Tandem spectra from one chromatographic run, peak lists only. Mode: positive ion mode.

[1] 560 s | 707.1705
(140.0667, 8),(149.0450, 10),(223.0647, 17),(282.0551, 8),(283.0437, 8),(337.1019, 7),(344.0160, 8),(355.0721, 20),(356.0731, 17),(357.0692, 17),(358.0771, 10),(371.0997, 8),(373.0944, 15),(707.1709, 999)

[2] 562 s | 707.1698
(149.0623, 12),(151.0428, 12),(184.8858, 14),(225.0483, 12),(281.0528, 18),(355.0693, 30),(356.0780, 15),(357.0702, 35),(707.1710, 999)

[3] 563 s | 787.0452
(80.9461, 26),(284.8134, 46),(785.5346, 47),(787.0449, 999)

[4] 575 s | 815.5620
(184.8888, 21),(815.5636, 999)

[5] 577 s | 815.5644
(117.0939, 10),(815.5628, 999)

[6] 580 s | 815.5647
(563.3928, 6),(815.5627, 999)

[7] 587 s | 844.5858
(190.9020, 60),(284.8168, 48),(844.5849, 999)

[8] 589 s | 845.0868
(843.5772, 64),(845.0847, 999)

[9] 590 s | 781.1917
(223.0605, 21),(225.0585, 21),(281.0514, 37),(287.0062, 20),(299.0595, 20),(301.0597, 21),(341.0154, 23),(342.0176, 18),(343.0185, 24),(355.0695, 54),(356.0705, 50),(357.0708, 47),(359.0342, 17),(781.1901, 999)

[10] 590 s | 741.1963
(147.0640, 390),(149.0443, 366),(221.0849, 361),(225.0436, 188),(239.0929, 157),(281.0498, 999),(283.0478, 250),(299.0617, 650),(300.0620, 165),(341.0175, 431),(342.0176, 165),(355.0668, 161),(359.0308, 265),(415.0381, 386)

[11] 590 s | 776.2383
(149.0436, 101),(223.0620, 291),(225.0435, 101),(281.0500, 270),(285.0079, 143),(299.0597, 309),(341.0162, 207),(355.0691, 999),(356.0700, 253),(357.0700, 140),(359.0258, 147),(371.1018, 334),(372.1036, 155),(429.0879, 237)

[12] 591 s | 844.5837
(233.1739, 7),(284.8141, 9),(337.1043, 8),(842.9487, 7),(844.5832, 999)

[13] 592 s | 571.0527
(115.9611, 90),(190.8988, 87),(571.0536, 999)

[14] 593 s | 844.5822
(117.9576, 6),(337.1050, 7),(563.3831, 10),(844.5839, 999)

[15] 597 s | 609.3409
(355.0632, 66),(607.3307, 517),(609.3425, 999)

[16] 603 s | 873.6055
(190.9021, 25),(873.6071, 999)

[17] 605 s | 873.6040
(190.8999, 51),(737.4962, 12),(873.6055, 999)

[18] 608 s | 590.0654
(115.9601, 38),(142.9387, 172),(149.0450, 40),(590.0637, 999)

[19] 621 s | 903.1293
(901.6138, 52),(903.1266, 999)

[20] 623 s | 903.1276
(115.9619, 21),(337.1024, 22),(901.6170, 21),(903.1247, 999)

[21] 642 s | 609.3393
(115.9642, 73),(117.0879, 66),(117.9568, 56),(175.1330, 56),(355.0732, 83),(389.2445, 46),(607.3270, 359),(609.3425, 999)

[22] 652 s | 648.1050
(115.9617, 31),(117.9595, 22),(174.0690, 22),(337.1033, 40),(380.2428, 22),(409.2736, 32),(447.3035, 27),(648.1083, 999)

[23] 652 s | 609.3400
(117.9583, 40),(355.0767, 38),(607.3256, 261),(607.5200, 46),(609.3406, 999)

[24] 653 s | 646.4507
(117.9590, 999),(337.1040, 361)

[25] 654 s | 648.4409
(115.9625, 15),(117.9578, 20),(191.0179, 15),(249.0636, 18),(337.1015, 35),(338.1059, 11),(389.2486, 13),(467.3111, 16),(467.8107, 12),(505.3337, 13),(621.4348, 14),(648.4419, 999)

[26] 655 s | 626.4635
(393.9753, 26),(414.9730, 27),(477.9944, 28),(478.9900, 41),(540.0062, 33),(541.0123, 121),(559.0209, 32),(623.0324, 999),(624.0333, 311)

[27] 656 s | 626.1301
(413.9763, 24),(456.9915, 22),(476.9967, 22),(477.9926, 28),(478.9928, 31),(540.0060, 38),(541.0084, 115),(559.0201, 37),(622.0294, 78),(623.0330, 999),(624.0353, 250)

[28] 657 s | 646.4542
(115.9613, 658),(117.9614, 649),(233.1098, 871),(249.0545, 675),(337.1093, 999),(380.7473, 922),(447.2812, 649),(554.3713, 922),(643.7663, 777)

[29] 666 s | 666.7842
(117.9579, 157),(666.7841, 999)

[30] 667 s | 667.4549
(666.7845, 111),(667.1122, 91),(667.4534, 897),(667.7880, 999)

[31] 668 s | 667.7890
(117.9611, 7),(667.7899, 999)

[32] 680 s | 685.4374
(158.9639, 61),(667.4495, 56),(667.7919, 160),(668.1253, 119),(685.4381, 999)

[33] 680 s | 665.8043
(90.9758, 839),(129.9847, 999),(216.9209, 892),(447.2862, 812),(551.3265, 892)

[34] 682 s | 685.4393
(158.9648, 69),(667.4498, 214),(667.7881, 102),(685.4398, 999)

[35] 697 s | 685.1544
(158.9607, 846),(226.9558, 999),(389.2508, 958),(467.3129, 999)

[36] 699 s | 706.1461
(64.9766, 60),(90.9762, 58),(158.9619, 159),(226.9503, 205),(686.8063, 557),(687.1338, 510),(687.4673, 178),(687.8115, 69),(706.1494, 999)

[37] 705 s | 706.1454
(129.9872, 82),(158.9645, 30),(216.9183, 27),(226.9477, 100),(265.9631, 57),(337.1052, 28),(686.8031, 115),(687.1356, 76),(687.4651, 27),(706.1478, 999)

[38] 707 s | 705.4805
(90.9750, 337),(129.9863, 476),(158.9632, 714),(200.9479, 388),(216.9185, 403),(223.0595, 359),(226.9479, 886),(265.9698, 318),(686.8082, 417),(687.1375, 293),(705.4739, 999)

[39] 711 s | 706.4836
(129.9857, 12),(158.9608, 14),(226.9491, 31),(265.9599, 10),(365.1362, 10),(706.4835, 999)

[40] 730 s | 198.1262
(91.0528, 999),(92.0574, 90),(130.9640, 152),(148.9751, 458),(150.9735, 87),(158.9711, 666),(160.9669, 184),(170.0953, 111),(198.1262, 54)

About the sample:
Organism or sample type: Homo sapiens
Instrument: maXis
Treatment: after probiotic supplement
Material: vaginal swab
Method: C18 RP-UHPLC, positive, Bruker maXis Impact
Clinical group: pregnant
Project: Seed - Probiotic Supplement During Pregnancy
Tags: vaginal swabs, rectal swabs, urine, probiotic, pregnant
